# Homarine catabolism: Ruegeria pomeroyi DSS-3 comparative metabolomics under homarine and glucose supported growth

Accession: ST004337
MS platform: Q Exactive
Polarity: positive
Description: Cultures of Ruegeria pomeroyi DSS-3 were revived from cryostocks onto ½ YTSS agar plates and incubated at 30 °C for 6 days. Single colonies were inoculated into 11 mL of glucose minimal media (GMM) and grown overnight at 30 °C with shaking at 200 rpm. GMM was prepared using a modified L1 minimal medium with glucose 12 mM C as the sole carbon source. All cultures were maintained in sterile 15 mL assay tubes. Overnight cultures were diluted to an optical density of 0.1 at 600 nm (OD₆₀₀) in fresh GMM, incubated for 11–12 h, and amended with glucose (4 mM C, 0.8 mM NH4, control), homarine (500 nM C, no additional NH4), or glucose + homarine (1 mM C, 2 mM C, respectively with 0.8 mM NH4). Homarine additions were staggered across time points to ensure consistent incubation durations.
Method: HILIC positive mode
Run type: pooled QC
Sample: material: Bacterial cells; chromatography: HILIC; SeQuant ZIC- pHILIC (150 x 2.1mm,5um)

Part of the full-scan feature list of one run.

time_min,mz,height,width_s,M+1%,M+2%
9.59,718.0208,7.2e4,54,-,-
9.59,722.0499,2.4e4,21,-,-
9.60,343.0053,2.9e4,25,-,-
9.61,88.0641,4.7e4,31,-,-
9.62,141.1133,9.4e4,2,-,-
9.62,200.0074,2.2e4,28,-,-
9.64,169.0354,2.9e4,13,-,-
9.64,84.0579,2.3e4,4,-,-
9.64,122.5472,2.1e4,10,-,-
9.65,60.0673,1.9e4,8,-,-
9.66,141.1133,9.6e4,2,-,-
9.67,61.0484,3.2e4,50,-,-
9.68,93.0218,5.9e4,2,-,-
9.69,88.1126,6.8e4,9,-,-
9.69,106.0528,2.7e4,9,-,-
9.69,148.0968,3.6e4,16,-,-
9.69,60.0581,9.4e4,16,-,-
9.69,124.0869,3.0e4,89,-,-
9.70,141.1134,1.0e5,9,-,-
9.70,62.0607,9.9e4,14,-,-
9.71,209.9872,1.8e4,23,-,-
9.71,213.0938,1.8e4,3,-,-
9.73,249.1334,2.0e4,10,-,-
9.74,184.0968,3.0e4,10,-,-
9.75,202.1072,2.2e4,10,-,-
9.75,230.1021,2.7e4,9,-,-
9.76,106.0527,2.0e4,1,-,-
9.76,313.9829,3.7e4,14,-,-
9.81,106.0528,2.2e4,3,-,-
9.81,269.1107,1.8e4,12,-,-
9.82,198.0104,5.6e4,63,-,-
9.83,156.9839,3.8e4,21,-,-
9.83,173.0209,2.1e4,7,-,-
9.84,98.9845,7.7e4,8,-,-
9.84,106.0528,2.2e4,7,-,-
9.84,95.0859,2.1e4,62,-,-
9.84,256.1654,1.8e4,18,-,-
9.85,140.0106,3.4e4,9,-,-
9.85,217.1069,1.8e4,22,-,-
9.86,158.0811,2.0e4,22,-,-
9.87,187.1441,3.0e4,32,-,-
9.87,185.0919,2.2e4,9,-,-
9.87,339.3449,6.1e4,15,-,-
9.87,256.2632,2.3e4,12,-,-
9.89,269.0395,7.5e4,7,-,-
9.89,385.1284,5.9e4,7,-,-
9.89,226.1073,3.0e4,9,-,-
9.89,261.0967,1.8e4,6,-,-
9.89,164.0799,7.9e4,8,-,-
9.89,163.0734,3.4e4,8,-,-
9.89,250.9877,3.1e4,10,-,-
9.90,155.0870,1.8e4,7,-,-
9.90,117.1137,5.3e4,6,-,-
9.90,206.0398,3.8e4,5,-,-
9.90,291.0212,3.1e4,6,-,-
9.90,325.0347,1.9e4,7,-,-
9.91,184.0578,4.1e4,6,-,-
9.91,244.1178,3.6e4,11,-,-
9.91,153.0901,6.3e4,7,-,-
9.93,191.9989,2.5e4,3,-,-
9.94,89.0350,4.4e4,27,-,-
9.94,292.0353,4.1e4,7,-,-
9.94,240.0531,4.1e4,6,-,-
9.94,204.0866,3.1e4,9,-,-
9.94,257.0846,2.7e4,11,-,-
9.94,220.1284,1.9e4,2,-,-
9.94,82.9454,5.5e4,8,-,-
9.94,96.9222,3.3e4,7,-,-
9.94,294.0322,1.9e4,5,-,-
9.95,339.2638,1.8e4,17,-,-
9.96,140.9590,2.0e4,7,-,-
9.98,191.1104,2.4e4,60,-,-
9.98,203.0525,1.3e5,10,-,-
9.98,139.0502,2.0e4,21,-,-
10.01,263.1235,4.2e4,9,-,-
10.01,140.0372,2.2e4,6,-,-
10.02,478.8647,1.8e4,15,-,-
10.02,250.0509,5.9e4,63,-,-
10.02,127.0727,3.7e4,74,-,-
10.03,114.0664,1.8e4,66,-,-
10.03,238.1072,2.9e4,7,-,-
10.04,176.0916,2.6e4,55,-,-
10.05,145.0855,1.8e4,10,-,-
10.06,141.1133,9.6e4,64,8,-
10.06,122.0813,3.4e4,34,-,-
10.06,266.0997,1.9e4,18,-,-
10.09,159.0763,1.8e4,15,-,-
10.12,128.0567,3.5e4,11,-,-
10.12,160.1331,8.8e4,12,9,-
10.12,275.0734,2.9e4,9,-,-
10.15,192.0865,2.4e4,10,-,-
10.16,810.1321,1.9e4,20,-,-
10.18,203.0150,1.8e4,10,-,-
10.19,277.1392,3.7e4,10,-,-
10.19,129.0409,2.2e4,12,-,-
10.21,132.0428,2.7e4,13,-,-
10.24,134.0812,3.1e4,20,-,-
10.25,152.0289,1.3e5,13,-,-
10.25,189.9848,2.1e4,13,-,-
10.27,174.0108,1.3e5,15,-,-
10.27,106.0865,1.3e5,67,-,-
10.29,74.0607,1.3e5,7,5,-
10.29,182.0479,2.1e4,53,-,-
10.31,121.0690,3.8e4,12,-,-
10.31,235.0804,2.6e4,58,-,-
10.32,74.0607,1.4e5,1,-,-
10.32,193.0945,1.9e4,57,-,-
10.33,74.0607,1.4e5,8,-,-
10.34,159.1208,5.0e4,10,-,-
10.34,102.0553,1.0e5,13,-,-
10.34,198.0428,2.1e4,10,-,-
10.35,164.0293,3.4e4,11,-,-
10.36,139.0502,1.8e4,14,-,-
10.38,128.0707,3.1e4,13,-,-
10.40,333.0860,1.8e4,12,-,-
10.40,213.0845,5.1e4,9,-,-
10.40,159.1572,2.4e4,31,-,-
10.41,173.0920,2.9e4,10,-,-
10.41,174.0760,5.4e4,10,-,-
10.43,205.0682,2.9e4,10,-,-
10.43,189.0869,2.5e4,9,-,-
10.44,105.0679,1.9e4,26,-,-
10.44,192.1058,4.9e4,9,-,-
10.45,209.0428,2.0e4,20,-,-
10.45,316.1880,4.0e4,57,-,-
10.47,130.0499,7.3e4,2,-,-
10.48,276.0701,5.9e4,10,13,-
10.48,474.8933,2.4e4,58,-,-
10.48,233.1125,2.2e4,13,-,-
10.48,146.0810,2.0e4,13,-,-
10.49,254.0881,3.5e4,9,-,-
10.51,218.9363,1.9e4,43,-,-
10.51,233.0630,4.5e4,16,-,-
10.53,106.0752,1.9e4,59,-,-
10.54,128.9535,5.1e4,55,-,-
10.57,126.1026,3.1e4,51,-,-
10.57,278.9029,3.9e4,58,-,-
10.60,259.1286,1.9e4,7,-,-
10.61,261.0579,2.8e4,11,-,-
10.61,391.9602,1.9e4,60,-,-
10.61,396.9158,2.8e4,46,-,-
10.61,356.8801,2.1e4,43,-,-
10.62,400.8871,4.2e4,43,-,-
10.63,130.0863,5.4e4,14,-,-
10.64,107.9671,4.0e4,55,-,-
10.65,90.0554,4.5e4,48,-,-
10.69,106.0528,2.2e4,60,-,-
10.69,352.9088,2.1e4,53,-,-
10.72,130.0498,5.2e4,3,-,-
10.73,188.0552,2.9e4,10,-,-
10.73,134.0812,2.7e4,12,-,-
10.74,263.0736,3.0e4,16,-,-
10.75,312.1163,7.9e4,11,13,-
10.75,261.1208,6.2e4,58,-,-
10.75,232.0191,5.9e4,9,-,-
10.75,236.0723,3.1e4,59,-,-
10.75,210.0372,7.1e4,10,-,-
10.76,160.0603,1.8e4,10,-,-
10.77,250.1776,1.9e4,38,-,-
10.78,227.1024,2.3e4,12,-,-
10.80,140.0372,2.6e4,55,-,-
10.85,203.0525,1.4e5,10,7,-
10.85,122.0269,1.9e4,53,-,-
10.85,244.0790,2.0e4,9,-,-
10.85,377.0555,2.9e4,16,-,-
10.86,355.0736,8.3e4,16,-,-
10.86,85.0765,4.4e4,1,-,-
10.86,62.9824,2.9e4,73,-,-
10.87,174.0872,1.8e4,8,-,-
10.87,105.0426,3.1e4,64,-,-
10.88,162.0759,3.9e4,15,-,-
10.89,102.0342,2.0e4,4,-,-
10.89,210.9976,2.2e4,6,-,-
10.91,63.0641,1.9e4,13,-,-
10.93,396.3944,2.3e4,44,-,-
10.93,157.1698,1.8e4,23,-,-
10.94,155.0424,2.0e4,5,-,-
10.94,76.0763,2.1e4,41,-,-
10.94,147.1701,2.0e4,2,-,-
10.94,136.0216,2.5e4,5,-,-
10.94,145.0970,2.4e4,9,-,-
10.94,67.0423,2.3e4,17,-,-
10.94,173.1285,2.2e4,2,-,-
10.95,64.0165,9.2e4,18,-,-
10.95,91.0507,3.1e4,11,-,-
10.95,352.2591,2.1e4,3,-,-
10.95,92.0710,1.8e4,12,-,-
10.95,60.0581,1.1e5,5,-,-
10.95,106.0527,2.9e4,8,-,-
10.95,146.0924,1.9e4,7,-,-
10.95,226.1800,1.8e4,65,-,-
10.97,133.0606,4.8e4,5,-,-
10.97,192.0436,2.9e4,5,-,-
10.97,147.5404,2.8e4,2,-,-
10.97,286.2489,2.0e4,2,-,-
10.97,102.0341,2.4e4,3,-,-
10.98,84.0643,9.7e4,78,-,-
10.99,161.0958,3.4e4,18,-,-
10.99,147.1699,2.6e4,1,-,-
10.99,113.0460,2.5e4,4,-,-
10.99,112.0871,2.1e4,6,-,-
10.99,170.1304,2.1e4,7,-,-
10.99,272.1424,1.8e4,4,-,-
10.99,267.0763,1.8e4,2,-,-
10.99,359.0910,5.7e4,7,-,-
10.99,331.0919,3.3e4,10,-,-
10.99,162.0086,2.5e4,27,-,-
10.99,123.0806,2.5e4,2,-,-
10.99,316.1307,2.2e4,7,-,-
11.00,141.1133,1.0e5,23,-,-
11.00,207.0141,5.9e4,11,-,-
11.00,358.1638,2.7e4,9,-,-
11.00,139.0501,1.8e4,17,-,-
11.00,107.0606,4.1e4,11,-,-
11.00,122.5472,2.1e4,2,-,-
11.00,235.0802,2.0e4,2,-,-
11.00,270.1479,1.9e4,2,-,-
11.00,93.0451,2.9e4,4,-,-
11.00,193.0583,2.6e4,10,-,-
11.00,179.1258,1.9e4,6,-,-
11.01,163.0750,3.2e4,2,-,-
11.01,152.0508,3.1e4,9,-,-
11.01,380.1454,2.2e4,5,-,-
11.01,148.1119,1.9e4,5,-,-
11.01,82.0657,4.3e4,5,-,-
11.01,128.0343,3.8e4,8,-,-
11.01,247.0355,3.6e4,8,-,-
11.01,138.0661,2.4e4,3,-,-
11.01,95.0495,2.4e4,5,-,-
11.02,293.1451,1.1e5,6,-,-
11.02,337.1090,9.2e4,7,-,-
11.02,141.0736,5.2e4,5,-,-
11.02,146.6137,4.4e4,4,-,-
11.02,176.1393,4.0e4,83,-,-
11.02,110.0715,3.3e4,6,-,-
11.02,145.9854,2.6e4,65,-,-
11.02,215.0877,2.0e4,2,-,-
11.02,131.0471,1.3e5,12,-,-
11.02,123.8912,2.2e4,9,-,-
11.02,114.0552,2.0e4,6,-,-
11.02,112.0395,7.2e4,10,-,-
11.02,133.0607,5.6e4,8,-,-
11.02,100.0397,4.2e4,13,-,-
11.02,123.0404,3.8e4,3,-,-
11.02,229.1990,2.6e4,27,-,-
11.02,96.0448,1.8e4,5,-,-
11.03,187.0304,3.4e4,5,-,-
11.03,137.0376,3.3e4,10,-,-
11.03,131.0815,3.1e4,10,-,-
11.03,294.2060,2.6e4,4,-,-
11.03,98.0604,2.0e4,2,-,-
11.03,95.0132,3.6e4,9,-,-
11.03,82.0531,3.0e4,7,-,-
11.03,113.1076,3.0e4,6,-,-
11.03,186.0355,2.3e4,9,-,-
11.04,205.1294,1.0e5,8,-,-
11.04,134.1003,7.3e4,7,-,-
11.04,147.5407,4.6e4,3,-,-
11.04,73.0403,3.2e4,4,-,-
11.04,536.1654,2.9e4,4,-,-
11.04,60.0581,1.3e5,2,-,-
11.04,129.6655,2.7e4,10,-,-
11.04,123.8456,2.1e4,6,-,-
11.04,521.1060,3.9e4,5,-,-
11.04,170.0554,2.9e4,10,-,-
11.04,119.0715,2.8e4,25,-,-
11.04,217.1069,1.8e4,2,-,-
11.04,92.0679,1.7e4,1,-,-
11.05,86.0492,3.0e4,7,-,-
11.05,120.0906,1.9e4,3,-,-
11.05,137.1154,1.9e4,3,-,-
11.05,125.0710,9.0e4,9,-,-
11.05,145.0608,4.6e4,10,-,-
11.05,132.0565,4.1e4,7,-,-
11.05,124.0870,3.9e4,10,-,-
11.05,87.0558,3.7e4,17,-,-
11.05,355.0604,2.9e4,11,-,-
11.05,226.9870,2.7e4,5,-,-
11.05,492.3237,2.0e4,4,-,-
11.06,100.1124,9.2e4,210,-,-
11.06,129.0659,7.5e4,7,-,-
11.06,130.1590,6.0e4,22,-,-
11.06,105.0450,4.8e4,11,-,-
11.06,149.0830,4.6e4,9,-,-
11.06,60.0674,3.0e4,8,-,-
11.06,201.1960,2.9e4,31,-,-
11.06,157.1700,2.6e4,19,-,-
11.06,94.0775,1.1e5,9,-,-
11.06,136.0216,2.6e4,9,-,-
11.06,144.1017,2.2e4,2,-,-
11.06,95.0189,1.8e4,5,-,-
11.06,432.0347,3.2e4,13,-,-
11.06,95.0785,2.6e4,8,-,-
11.06,212.1434,2.2e4,5,-,-
11.07,139.1229,4.3e4,111,-,-
11.07,543.0879,2.9e4,9,-,-
11.07,192.0436,2.2e4,2,-,-
11.07,104.0372,1.9e4,3,-,-
11.07,115.1231,2.7e4,72,-,-
11.08,352.0582,4.7e4,13,-,-
11.08,367.0938,3.4e4,12,-,-
11.08,76.0763,2.3e4,8,-,-
11.08,120.0906,1.9e4,6,-,-
11.08,107.9671,2.0e4,11,-,-
11.09,376.0406,2.7e4,5,-,-
11.09,110.0715,2.4e4,6,-,-
11.09,106.0524,2.3e4,2,-,-
11.10,348.0701,1.3e5,18,15,-
11.10,91.0547,3.3e4,11,-,-
11.10,147.5408,2.7e4,2,-,-
11.10,155.0425,2.5e4,9,-,-
11.10,168.1209,2.5e4,5,-,-
11.10,147.1713,1.8e4,2,-,-
11.10,161.1284,3.1e4,14,-,-
11.10,474.9967,2.5e4,8,-,-
11.10,230.2477,1.8e4,12,-,-
11.11,130.1589,5.2e4,1,-,-
11.11,133.0608,4.9e4,5,-,-
11.11,116.1072,2.2e4,13,-,-
11.11,226.1589,2.1e4,6,-,-
11.11,153.0908,1.8e4,3,-,-
11.11,60.0581,1.3e5,1,-,-
11.11,114.0664,2.1e4,11,-,-
11.12,509.0101,2.8e4,9,-,-
11.12,147.5409,2.6e4,1,-,-
11.12,211.1691,1.9e4,4,-,-
11.12,377.0556,1.8e4,11,-,-
11.12,140.0818,2.0e4,13,-,-
11.12,110.0603,1.8e4,5,-,-
11.13,453.0146,8.6e4,11,13,-
11.13,164.0668,3.7e4,68,-,-
11.13,426.0474,1.8e4,6,-,-
11.13,60.0581,1.1e5,2,-,-
11.13,173.0920,9.1e4,10,-,-
11.13,339.2640,1.8e4,15,-,-
11.15,397.0191,3.9e4,9,-,-
11.15,191.1106,2.2e4,14,-,-
11.16,120.0656,7.4e4,10,-,-
11.16,278.9029,2.4e4,6,-,-
11.16,217.0819,3.9e4,11,-,-
11.17,724.0827,2.3e4,7,-,-
11.17,239.0637,2.2e4,7,-,-
11.17,400.8875,2.1e4,8,-,-
11.17,140.0499,3.3e4,18,-,-
11.17,117.1137,2.2e4,12,-,-
11.18,112.0396,2.2e4,4,-,-
11.18,244.0926,3.8e4,8,-,-
11.18,140.0373,2.9e4,10,-,-
11.18,391.0110,1.8e4,8,-,-
11.18,203.0525,7.2e4,9,-,-
11.18,150.0264,2.2e4,16,-,-
11.19,316.1882,2.1e4,9,-,-
11.19,686.0982,6.4e4,14,26,-
11.19,492.3237,1.8e4,8,-,-
11.20,109.1015,1.8e4,11,-,-
11.20,132.0551,4.3e4,1,-,-
11.20,162.0759,9.5e4,9,-,-
11.20,332.5616,2.8e4,7,-,-
11.20,214.0062,2.5e4,8,-,-
11.21,190.0709,1.4e5,11,-,-
11.21,132.1019,2.3e4,16,-,-
11.22,666.1211,2.9e4,11,-,-
11.22,85.0417,2.1e4,1,-,-
11.23,122.0813,2.1e4,4,-,-
11.23,764.0749,1.9e4,5,-,-
11.23,142.0503,5.4e4,19,-,-
11.23,130.0862,2.2e4,16,-,-
11.23,350.0557,2.2e4,7,-,-
11.23,181.0113,3.7e4,3,-,-
11.23,111.0919,2.9e4,6,-,-
11.23,126.0662,1.8e4,11,-,-
11.24,280.0917,3.1e4,6,-,-
11.24,148.0963,2.3e4,3,-,-
11.24,148.1120,1.8e4,9,-,-
11.24,665.1193,9.9e4,15,-,-
11.24,182.1306,3.6e4,22,-,-
11.25,145.0971,1.8e4,6,-,-
11.25,67.0422,1.8e4,5,-,-
11.26,141.0003,6.4e4,23,-,-
11.26,132.0768,2.8e4,10,-,-
11.26,855.1321,1.8e4,5,-,-
11.26,180.1208,2.6e4,9,-,-
11.26,243.2066,1.8e4,6,-,-
11.27,259.1474,2.3e4,8,-,-
11.27,221.1130,1.1e5,12,-,-
11.27,369.0502,2.0e4,3,-,-
11.27,148.5293,2.5e4,3,-,-
11.27,97.0844,2.3e4,2,-,-
11.27,148.1123,2.0e4,1,-,-
11.28,140.0374,2.8e4,4,-,-
11.28,67.0423,3.3e4,1,-,-
11.28,115.1232,3.0e4,6,-,-
11.28,163.0751,2.3e4,18,-,-
11.28,69.0454,1.9e4,14,-,-
11.28,136.9709,1.9e4,3,-,-
11.29,135.1016,2.0e4,14,-,-
11.29,195.1222,1.8e4,10,-,-
11.29,130.1590,5.7e4,11,-,-
11.29,120.0778,2.4e4,14,-,-
11.29,179.1258,2.2e4,2,-,-
